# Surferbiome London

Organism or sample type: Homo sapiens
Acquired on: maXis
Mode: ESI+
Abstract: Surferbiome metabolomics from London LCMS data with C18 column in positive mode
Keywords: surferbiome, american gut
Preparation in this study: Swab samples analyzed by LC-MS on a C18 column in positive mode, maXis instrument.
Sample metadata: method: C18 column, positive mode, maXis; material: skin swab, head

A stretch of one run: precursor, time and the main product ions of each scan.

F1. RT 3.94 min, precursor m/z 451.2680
97.0991, 12.4% | 107.0862, 20.8% | 151.1123, 12.9% | 189.1080, 17.6% | 227.1295, 14.0% | 245.1354, 14.0% | 261.1377, 17.3% | 431.2302, 16.5% | 449.2465, 62.2% | 451.2646, 100.0%

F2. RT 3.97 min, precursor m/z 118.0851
117.0602, 21.6% | 117.0860, 15.2% | 118.0864, 100.0% | 118.1056, 18.3%

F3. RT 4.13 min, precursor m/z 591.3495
117.0688, 5.5% | 205.1054, 6.4% | 207.1388, 5.1% | 233.1339, 8.5% | 261.1068, 8.3% | 278.1903, 100.0% | 279.1943, 26.0% | 351.2104, 8.7% | 353.2392, 5.7% | 589.3049, 7.2%

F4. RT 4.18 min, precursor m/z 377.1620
149.0605, 21.8% | 185.0662, 17.9% | 217.1398, 24.3% | 219.1364, 23.8% | 245.1435, 23.8% | 258.1016, 100.0% | 262.1168, 21.8% | 295.0884, 19.1% | 360.2291, 19.6% | 375.2211, 23.1%

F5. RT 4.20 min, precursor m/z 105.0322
99.9473, 17.3% | 105.0325, 100.0%

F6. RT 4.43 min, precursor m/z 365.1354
105.0343, 11.6% | 137.0951, 15.7% | 145.0279, 12.5% | 166.0847, 12.0% | 237.0199, 12.6% | 278.1079, 12.7% | 310.2242, 15.4% | 349.2019, 12.5% | 363.2125, 14.9% | 365.1377, 100.0%

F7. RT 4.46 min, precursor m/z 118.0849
118.0850, 100.0% | 118.1056, 18.0%

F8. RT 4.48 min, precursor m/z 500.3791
117.0898, 27.1% | 127.1088, 12.8% | 175.1332, 13.4% | 233.1684, 18.6% | 261.1085, 100.0% | 262.1146, 25.3% | 463.3152, 19.7% | 483.3539, 52.0% | 484.3564, 13.6% | 500.3784, 23.9%

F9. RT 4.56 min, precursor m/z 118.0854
117.1012, 16.9% | 118.0848, 100.0% | 118.3219, 5.8%

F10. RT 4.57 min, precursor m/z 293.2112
93.0661, 45.8% | 107.0811, 54.8% | 134.1031, 47.8% | 187.9356, 45.8% | 195.1321, 56.2% | 248.0924, 49.7% | 275.1608, 53.6% | 275.1967, 84.5% | 277.2161, 77.4% | 293.2141, 100.0%

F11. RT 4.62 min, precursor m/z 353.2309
140.1102, 16.3% | 175.1036, 16.1% | 191.1043, 14.9% | 197.1305, 15.6% | 211.0898, 23.2% | 261.1724, 15.4% | 331.1650, 18.6% | 336.1832, 15.6% | 351.2147, 60.7% | 353.2295, 100.0%

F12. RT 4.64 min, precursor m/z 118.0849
95.0076, 22.8% | 118.0838, 100.0%

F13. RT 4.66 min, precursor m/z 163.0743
105.0326, 58.9% | 106.0356, 19.0% | 122.0590, 6.6% | 127.1065, 9.3% | 145.0661, 10.8% | 146.0590, 3.4% | 149.0823, 10.6% | 163.0746, 100.0%

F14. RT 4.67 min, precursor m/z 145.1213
89.0558, 33.3% | 103.0743, 28.3% | 103.9572, 19.2% | 104.0424, 18.1% | 108.0917, 25.4% | 115.0578, 21.7% | 118.0645, 17.0% | 122.0151, 18.1% | 129.0389, 23.5% | 145.1206, 100.0%

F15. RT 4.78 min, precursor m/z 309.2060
95.0860, 29.7% | 99.0779, 47.1% | 118.0884, 27.9% | 123.1156, 41.7% | 125.0940, 35.5% | 205.1196, 42.7% | 249.1830, 44.6% | 291.1945, 28.6% | 293.2054, 68.5% | 309.2084, 100.0%

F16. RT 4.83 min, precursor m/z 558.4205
117.0895, 23.5% | 129.0528, 27.2% | 171.0999, 29.2% | 227.1283, 100.0% | 373.1825, 23.1% | 415.2321, 58.1% | 524.3689, 25.6% | 541.3881, 47.6% | 543.2808, 26.0% | 558.4201, 28.3%

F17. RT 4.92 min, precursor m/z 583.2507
169.0852, 7.2% | 261.1096, 8.6% | 267.1542, 10.1% | 268.1572, 11.4% | 337.1039, 100.0% | 338.1053, 28.9% | 395.2393, 7.1% | 407.2152, 8.4% | 565.3036, 7.7% | 581.2936, 45.1%

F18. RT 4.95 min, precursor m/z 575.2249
213.1112, 76.5% | 227.1291, 62.7% | 261.1089, 41.6% | 337.1043, 100.0% | 338.1074, 32.7% | 365.1360, 34.2% | 383.2100, 33.6% | 387.2037, 34.0% | 401.2162, 76.5% | 557.2937, 61.6%

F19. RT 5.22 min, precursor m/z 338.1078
99.0807, 13.0% | 139.9668, 10.8% | 141.1003, 13.9% | 192.0151, 10.3% | 197.1560, 10.9% | 235.1591, 10.5% | 247.1602, 12.2% | 319.0904, 9.7% | 322.2692, 10.9% | 338.1094, 100.0%

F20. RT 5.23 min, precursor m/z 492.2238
89.0578, 15.6% | 105.0313, 13.2% | 149.0218, 53.2% | 163.0744, 100.0% | 193.0879, 13.9% | 195.0959, 15.1% | 221.1174, 15.6% | 227.1265, 13.9% | 237.0788, 19.7% | 341.1048, 13.4%

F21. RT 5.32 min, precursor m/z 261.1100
97.0962, 8.4% | 207.1346, 8.9% | 218.1391, 6.7% | 225.1207, 6.5% | 225.1473, 8.5% | 227.1625, 8.1% | 227.1984, 8.9% | 243.1957, 17.5% | 243.2196, 7.3% | 261.1111, 100.0%

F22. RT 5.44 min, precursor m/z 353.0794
99.0788, 21.1% | 103.0732, 23.7% | 117.0703, 20.8% | 129.0558, 21.4% | 135.0832, 20.1% | 151.1527, 25.0% | 153.0921, 25.0% | 239.1601, 20.8% | 316.1994, 30.2% | 353.0778, 100.0%

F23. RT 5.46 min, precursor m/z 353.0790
123.0893, 22.9% | 137.0938, 24.7% | 164.1563, 25.8% | 185.1338, 21.5% | 263.2230, 22.2% | 273.2104, 22.2% | 296.2185, 23.3% | 324.1597, 25.1% | 351.2018, 24.7% | 353.0805, 100.0%

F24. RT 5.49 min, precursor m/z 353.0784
103.0748, 44.3% | 113.0963, 41.9% | 157.1174, 40.8% | 192.1364, 39.1% | 207.9996, 37.4% | 219.1335, 48.9% | 261.2240, 39.1% | 288.1893, 37.4% | 351.2198, 51.7% | 353.0814, 100.0%

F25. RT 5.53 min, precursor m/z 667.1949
337.1036, 15.0% | 338.1082, 4.4% | 351.2159, 8.4% | 353.0794, 100.0% | 353.2064, 4.6% | 354.0835, 24.3% | 355.0796, 15.3% | 373.2274, 4.0% | 665.3571, 5.3% | 665.4090, 5.2%

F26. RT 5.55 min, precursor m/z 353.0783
119.0836, 28.1% | 121.0992, 24.7% | 177.1328, 28.9% | 199.1509, 25.5% | 243.2381, 28.5% | 319.2276, 47.1% | 337.2373, 60.4% | 351.1845, 24.3% | 351.2207, 29.3% | 353.0793, 100.0%

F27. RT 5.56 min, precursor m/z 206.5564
105.0321, 100.0% | 107.0918, 35.1% | 149.0970, 38.7% | 160.9907, 62.3% | 179.0023, 63.9% | 186.0462, 35.1% | 187.1188, 39.3% | 189.1692, 35.1% | 195.0476, 64.9% | 200.9813, 35.1%

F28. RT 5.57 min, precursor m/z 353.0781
122.1030, 21.4% | 151.1158, 19.4% | 180.1369, 19.4% | 222.1952, 18.6% | 245.2253, 19.2% | 251.0911, 20.8% | 305.1591, 20.8% | 310.1695, 22.5% | 351.2096, 35.5% | 353.0773, 100.0%

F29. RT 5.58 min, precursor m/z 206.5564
105.0316, 100.0% | 127.9978, 14.0% | 128.0135, 11.9% | 130.8858, 26.4% | 160.9911, 13.1% | 162.1248, 18.4% | 178.1149, 20.8% | 179.0019, 17.5% | 189.1553, 16.3% | 197.0094, 37.1%

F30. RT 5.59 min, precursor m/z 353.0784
173.1256, 34.0% | 189.1187, 42.3% | 208.0508, 39.7% | 253.1552, 34.5% | 261.2282, 38.7% | 295.1856, 36.6% | 335.2264, 43.8% | 337.6605, 35.6% | 351.2126, 41.7% | 353.0763, 100.0%

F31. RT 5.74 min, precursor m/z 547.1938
233.0777, 14.9% | 234.0827, 11.7% | 278.2139, 8.3% | 337.1044, 100.0% | 337.2329, 15.3% | 338.1080, 30.3% | 443.8663, 10.1% | 511.3441, 8.4% | 545.3057, 8.9% | 545.3646, 28.8%

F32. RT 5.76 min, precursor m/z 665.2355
149.0576, 3.6% | 337.1066, 43.8% | 338.1082, 11.4% | 351.1208, 100.0% | 352.1235, 22.6% | 353.0778, 13.0% | 353.1289, 3.5% | 355.0781, 3.1% | 663.4088, 3.1%

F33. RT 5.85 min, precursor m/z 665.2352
337.1032, 99.5% | 338.1066, 20.8% | 351.1194, 100.0% | 352.1229, 17.6% | 353.0782, 70.2% | 405.1676, 24.9% | 579.2137, 16.5% | 603.4047, 14.5% | 662.4019, 17.5% | 663.4270, 45.6%

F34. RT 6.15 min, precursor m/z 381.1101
112.0879, 13.2% | 119.0885, 12.2% | 121.1057, 13.6% | 175.0168, 11.2% | 189.1309, 12.2% | 253.1397, 13.2% | 322.3213, 12.6% | 363.1909, 12.6% | 363.2553, 14.2% | 381.1122, 100.0%

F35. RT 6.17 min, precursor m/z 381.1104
116.0710, 13.1% | 125.0934, 12.0% | 219.1719, 13.3% | 252.1954, 13.3% | 318.3951, 13.9% | 322.2995, 11.7% | 335.3059, 13.9% | 362.2527, 14.8% | 379.2844, 12.0% | 381.1117, 100.0%

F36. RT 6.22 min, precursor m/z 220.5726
105.0324, 100.0% | 109.8766, 17.7% | 160.9854, 16.7% | 163.0762, 49.5% | 164.0782, 16.7% | 179.0024, 16.7% | 197.0150, 31.2% | 209.0632, 16.4% | 215.0238, 17.2% | 218.0719, 21.0%

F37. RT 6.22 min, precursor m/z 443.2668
101.0709, 24.8% | 133.0825, 24.4% | 163.0719, 36.0% | 195.1214, 23.1% | 293.2093, 19.6% | 342.2536, 17.4% | 363.3112, 100.0% | 364.3103, 56.0% | 399.1179, 17.8% | 441.3250, 24.4%

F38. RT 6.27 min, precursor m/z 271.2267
87.0441, 59.8% | 95.0835, 100.0% | 95.0988, 66.7% | 109.1020, 65.8% | 133.1013, 66.7% | 207.2112, 86.3% | 235.2053, 95.7% | 236.2041, 71.8% | 253.2175, 95.7% | 271.2299, 68.4%

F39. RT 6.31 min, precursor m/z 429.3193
81.0690, 4.6% | 85.1021, 4.8% | 109.0987, 5.8% | 132.0998, 6.5% | 143.0717, 4.5% | 147.1110, 4.6% | 252.1636, 4.6% | 427.3021, 12.0% | 427.3521, 6.3% | 429.3191, 100.0%

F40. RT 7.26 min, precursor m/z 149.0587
79.0554, 12.5% | 91.1227, 8.4% | 105.0328, 31.9% | 106.0362, 13.7% | 111.9785, 1.2% | 149.0592, 100.0%

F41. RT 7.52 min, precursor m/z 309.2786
82.0779, 59.3% | 95.0833, 83.7% | 107.0856, 54.5% | 133.1012, 100.0% | 137.0913, 64.2% | 166.1334, 54.5% | 167.1470, 54.5% | 233.2261, 80.5% | 245.2286, 76.4% | 263.2368, 69.9%

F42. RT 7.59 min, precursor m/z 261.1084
97.1041, 10.2% | 109.0993, 7.1% | 124.1169, 6.2% | 139.0698, 7.1% | 189.1131, 8.8% | 226.1538, 9.6% | 227.1684, 6.2% | 243.1651, 6.9% | 245.2263, 8.8% | 261.1093, 100.0%

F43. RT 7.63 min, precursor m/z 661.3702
89.0581, 4.2% | 117.0898, 3.7% | 133.0847, 7.9% | 337.1048, 100.0% | 338.1101, 14.4% | 339.1127, 3.9% | 347.2557, 20.4% | 348.2589, 11.3% | 659.4491, 5.9% | 659.5139, 15.1%

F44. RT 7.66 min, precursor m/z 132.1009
85.9255, 16.5% | 86.0944, 66.7% | 100.0108, 3.4% | 101.1411, 6.2% | 102.0970, 4.4% | 110.0161, 18.0% | 111.0171, 15.0% | 115.9621, 13.5% | 126.9654, 14.0% | 132.1005, 100.0%

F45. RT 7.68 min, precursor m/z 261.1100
110.9480, 18.4% | 125.0903, 16.7% | 133.0989, 10.0% | 149.1309, 13.4% | 171.1983, 16.1% | 179.1033, 18.4% | 184.1001, 12.5% | 216.1245, 18.7% | 243.2318, 13.9% | 261.1105, 100.0%

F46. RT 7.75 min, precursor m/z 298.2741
83.0823, 5.6% | 103.0765, 6.0% | 109.0992, 7.3% | 123.1201, 6.8% | 239.2349, 34.3% | 240.2420, 12.5% | 257.2475, 100.0% | 258.2505, 24.6% | 259.2529, 5.9% | 275.2564, 31.4%

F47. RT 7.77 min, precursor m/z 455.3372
125.0641, 7.6% | 149.1332, 8.3% | 163.1489, 7.8% | 173.1347, 8.1% | 375.8302, 8.0% | 400.3303, 9.4% | 436.3519, 10.3% | 453.2961, 9.8% | 453.4023, 7.6% | 455.3348, 100.0%

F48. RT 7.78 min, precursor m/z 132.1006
85.8720, 11.0% | 86.0947, 84.7% | 87.0996, 14.9% | 100.0107, 14.9% | 105.0668, 10.3% | 111.0171, 15.1% | 112.0204, 26.8% | 114.8851, 5.5% | 115.9594, 6.6% | 132.1017, 100.0%

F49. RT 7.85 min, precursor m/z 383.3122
97.0648, 17.8% | 111.1198, 10.7% | 125.0931, 10.5% | 173.0630, 10.7% | 174.1290, 11.0% | 214.2495, 10.9% | 338.3384, 11.2% | 347.1838, 10.6% | 381.2953, 14.4% | 383.3135, 100.0%

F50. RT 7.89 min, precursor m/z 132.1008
85.9146, 13.0% | 86.0945, 79.3% | 87.0983, 9.8% | 110.0121, 13.9% | 111.0194, 32.6% | 112.0156, 13.7% | 115.9661, 9.1% | 120.0276, 14.3% | 122.0242, 12.4% | 132.1011, 100.0%

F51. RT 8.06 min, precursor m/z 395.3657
97.1002, 48.4% | 123.1179, 47.1% | 147.1203, 61.8% | 152.1000, 65.0% | 163.1467, 47.1% | 195.1210, 43.3% | 275.2777, 44.0% | 377.3195, 100.0% | 393.2225, 45.9% | 393.3492, 54.1%

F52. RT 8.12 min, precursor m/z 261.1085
139.1097, 22.2% | 168.0658, 14.5% | 170.9021, 1.9% | 207.1347, 15.8% | 210.1063, 15.4% | 214.1363, 16.4% | 225.1417, 14.5% | 261.1114, 100.0%

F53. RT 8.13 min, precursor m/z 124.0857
81.0797, 11.5% | 106.0781, 9.2% | 107.0816, 5.9% | 114.8513, 12.4% | 116.1159, 1.1% | 124.0858, 100.0%

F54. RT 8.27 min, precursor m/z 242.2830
101.0213, 19.8% | 152.9986, 13.4% | 162.0669, 17.2% | 163.1467, 9.3% | 207.1003, 10.5% | 209.1536, 18.7% | 223.1328, 12.0% | 225.1416, 13.1% | 226.1150, 10.5% | 242.2857, 100.0%

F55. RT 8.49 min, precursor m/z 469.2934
95.0465, 14.6% | 96.0219, 14.4% | 111.0466, 14.2% | 153.0920, 14.0% | 175.0984, 15.3% | 300.2658, 13.7% | 344.1501, 17.0% | 361.1902, 17.4% | 467.3111, 14.9% | 469.2945, 100.0%

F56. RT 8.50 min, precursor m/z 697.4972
103.0366, 41.6% | 127.1467, 74.5% | 133.0850, 89.0% | 163.0731, 49.4% | 337.1080, 58.8% | 417.3723, 54.9% | 621.4031, 47.1% | 689.4712, 56.1% | 694.5327, 62.4% | 697.4973, 100.0%

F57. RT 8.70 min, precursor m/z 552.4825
89.0571, 20.3% | 133.0877, 24.4% | 239.1242, 53.1% | 283.1768, 28.3% | 385.3622, 24.4% | 535.4562, 94.5% | 536.4583, 49.0% | 550.4540, 26.1% | 550.6174, 18.7% | 552.4814, 100.0%

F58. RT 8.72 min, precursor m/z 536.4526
87.0419, 11.2% | 89.0578, 15.8% | 101.0581, 46.3% | 132.0995, 11.5% | 177.1108, 23.0% | 225.2581, 13.4% | 533.3806, 41.3% | 534.3837, 17.2% | 534.4722, 12.1% | 536.4512, 100.0%

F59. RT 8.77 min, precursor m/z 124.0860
83.0623, 3.2% | 87.1089, 2.1% | 95.9478, 4.9% | 107.0568, 3.8% | 119.8380, 0.9% | 121.0947, 3.4% | 124.0859, 100.0%

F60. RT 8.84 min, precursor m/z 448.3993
87.0430, 26.7% | 89.0579, 39.2% | 101.0580, 100.0% | 147.1006, 36.8% | 149.0557, 23.4% | 207.1221, 48.8% | 283.2698, 26.3% | 311.2936, 32.4% | 431.3759, 34.6% | 446.2340, 29.8%
